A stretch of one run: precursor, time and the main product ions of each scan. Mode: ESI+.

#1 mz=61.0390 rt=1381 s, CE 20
m/z (Th): 58.9963
rel. int.: 100

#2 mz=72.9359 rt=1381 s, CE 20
m/z (Th): 55.8300, 55.9335, 57.5339
rel. int.: 8, 100, 8

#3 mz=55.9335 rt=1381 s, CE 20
m/z (Th): 43.2860, 46.2897, 55.9332
rel. int.: 3, 3, 100

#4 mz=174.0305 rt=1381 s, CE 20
m/z (Th): 52.0626, 56.0181, 60.0403, 93.0231, 154.8595
rel. int.: 100, 100, 100, 100, 100

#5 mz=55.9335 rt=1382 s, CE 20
m/z (Th): 42.9887, 51.2403, 55.9339
rel. int.: 4, 4, 100

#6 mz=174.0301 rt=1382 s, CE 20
m/z (Th): 41.5844, 50.7621, 56.9642, 70.6705, 76.1545, 120.3956, 152.0403
rel. int.: 14, 14, 100, 14, 14, 14, 14

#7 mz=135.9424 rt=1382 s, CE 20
m/z (Th): 64.2499, 96.3602, 112.9671
rel. int.: 100, 100, 100

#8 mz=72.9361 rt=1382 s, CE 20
m/z (Th): 44.6533, 45.3280, 47.0714, 49.9235, 55.9334, 59.0797, 64.3004
rel. int.: 45, 45, 45, 45, 100, 45, 45

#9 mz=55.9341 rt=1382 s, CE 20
m/z (Th): 41.4851, 46.0504, 55.9330
rel. int.: 4, 4, 100

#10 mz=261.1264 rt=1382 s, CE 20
m/z (Th): 43.0167, 54.0061, 61.9354, 72.9373, 84.9566, 125.9210, 133.1472, 133.8445, 141.9346, 158.0723, 166.0472, 173.8031, 181.0110, 182.1562, 187.9934, 250.2228, 261.1288
rel. int.: 68, 12, 12, 40, 12, 12, 12, 12, 42, 60, 51, 12, 60, 12, 12, 12, 100

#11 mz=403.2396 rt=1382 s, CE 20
m/z (Th): 43.0539, 80.0040, 164.9850, 222.8866, 235.8753, 291.8625, 291.9968, 295.1368, 301.1581, 311.1629, 358.2844, 403.2430
rel. int.: 100, 19, 85, 19, 19, 19, 19, 19, 89, 77, 19, 96

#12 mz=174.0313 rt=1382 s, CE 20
m/z (Th): 46.8044, 51.5558, 61.7649, 72.9366, 72.9466, 94.1010, 118.2666, 118.5847, 150.5710
rel. int.: 15, 15, 15, 100, 16, 15, 15, 15, 15

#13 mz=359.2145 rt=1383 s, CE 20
m/z (Th): 71.0844, 83.0365, 124.9247, 136.0904, 175.9978, 230.8876, 234.0443, 284.8380, 332.1755, 342.2477
rel. int.: 100, 16, 16, 16, 69, 75, 16, 16, 16, 100

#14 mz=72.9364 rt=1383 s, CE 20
m/z (Th): 46.9076, 52.0876, 55.9334, 72.9348
rel. int.: 6, 6, 100, 28

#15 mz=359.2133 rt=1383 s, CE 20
m/z (Th): 42.0193, 69.0691, 112.8468, 174.0627, 177.9099, 178.0139, 193.8591, 217.0317, 235.1999, 243.9968, 279.0952, 297.8377, 315.8846, 359.2133
rel. int.: 14, 100, 14, 70, 19, 14, 14, 62, 14, 14, 14, 14, 25, 49

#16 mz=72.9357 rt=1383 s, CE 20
m/z (Th): 44.9782, 45.0332, 55.7772, 69.3671, 72.9361
rel. int.: 48, 94, 17, 17, 100

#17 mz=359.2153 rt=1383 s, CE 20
m/z (Th): 45.0398, 57.0690, 207.9380, 229.8864, 246.1426, 264.8123, 321.9883
rel. int.: 68, 76, 40, 18, 68, 100, 18

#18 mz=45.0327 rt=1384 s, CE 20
m/z (Th): 42.0091
rel. int.: 100

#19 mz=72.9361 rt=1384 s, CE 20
m/z (Th): 40.9121, 55.9323, 59.3639, 72.9359
rel. int.: 12, 100, 13, 89

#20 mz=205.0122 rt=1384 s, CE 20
m/z (Th): 89.0731, 116.0753, 124.1355, 124.9634, 158.8377, 182.8697
rel. int.: 29, 26, 26, 26, 100, 26

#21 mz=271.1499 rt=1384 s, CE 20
m/z (Th): 55.9355, 91.8987, 132.9024, 160.9096, 166.9001, 168.9413, 178.8831, 213.7856, 225.7940, 263.1142, 267.2297
rel. int.: 40, 14, 45, 100, 25, 66, 8, 8, 8, 8, 8

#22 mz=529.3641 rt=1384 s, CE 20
m/z (Th): 62.0578, 71.0862, 121.0620, 131.1237, 153.1251, 162.1129, 165.0877, 166.0325, 182.9037, 217.9236, 295.8993, 335.2557, 341.1906, 354.7114, 396.1993, 409.9496, 468.8679, 485.3348
rel. int.: 89, 100, 78, 14, 38, 14, 43, 14, 14, 14, 31, 26, 14, 14, 14, 54, 52, 98

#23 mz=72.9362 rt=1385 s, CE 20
m/z (Th): 47.1728, 47.6338, 55.9341
rel. int.: 8, 8, 100

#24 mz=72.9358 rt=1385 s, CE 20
m/z (Th): 46.9529, 55.9338, 72.9360
rel. int.: 8, 100, 47

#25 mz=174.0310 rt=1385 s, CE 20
m/z (Th): 40.9142, 48.1559, 50.4200, 114.1344, 137.0051
rel. int.: 100, 100, 100, 100, 100

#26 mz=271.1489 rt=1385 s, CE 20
m/z (Th): 45.0333, 55.9351, 100.0723, 106.8706, 107.0820, 129.0014, 151.8544, 213.9005, 255.2448, 268.2996
rel. int.: 60, 100, 42, 11, 71, 11, 11, 11, 26, 11

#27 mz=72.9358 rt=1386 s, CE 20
m/z (Th): 55.9356, 59.9113, 65.0106, 65.1831, 67.3710
rel. int.: 100, 14, 14, 14, 14

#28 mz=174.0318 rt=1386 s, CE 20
m/z (Th): 41.9155, 44.0276, 71.0621, 118.0889, 149.1204
rel. int.: 20, 100, 20, 20, 20

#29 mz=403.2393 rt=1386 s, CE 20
m/z (Th): 58.9251, 142.9741, 156.9161, 172.1349, 190.9415, 222.0685, 240.0650, 267.2297, 267.8878, 284.9309, 300.8099, 307.7764, 349.9557, 372.2760, 403.2370
rel. int.: 11, 11, 11, 11, 52, 12, 11, 11, 11, 11, 24, 11, 11, 11, 100

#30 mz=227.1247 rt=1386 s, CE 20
m/z (Th): 42.0458, 50.0137, 99.0948, 122.1124
rel. int.: 26, 100, 26, 26

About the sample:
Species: Homo sapiens
Instrument: Bruker TIMS tof MS
Preparation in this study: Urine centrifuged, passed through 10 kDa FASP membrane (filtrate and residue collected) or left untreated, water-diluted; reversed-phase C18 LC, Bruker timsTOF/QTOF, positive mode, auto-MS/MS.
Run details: extract: FASP filtrate; material: urine; factor: Metabolite peak Area; chromatography: Reversed phase; Bruker Intensity Solo 1.8 C18-2 (2.1 × 100 mm 1.8 μm 90 Å); sample source: Urine
Title: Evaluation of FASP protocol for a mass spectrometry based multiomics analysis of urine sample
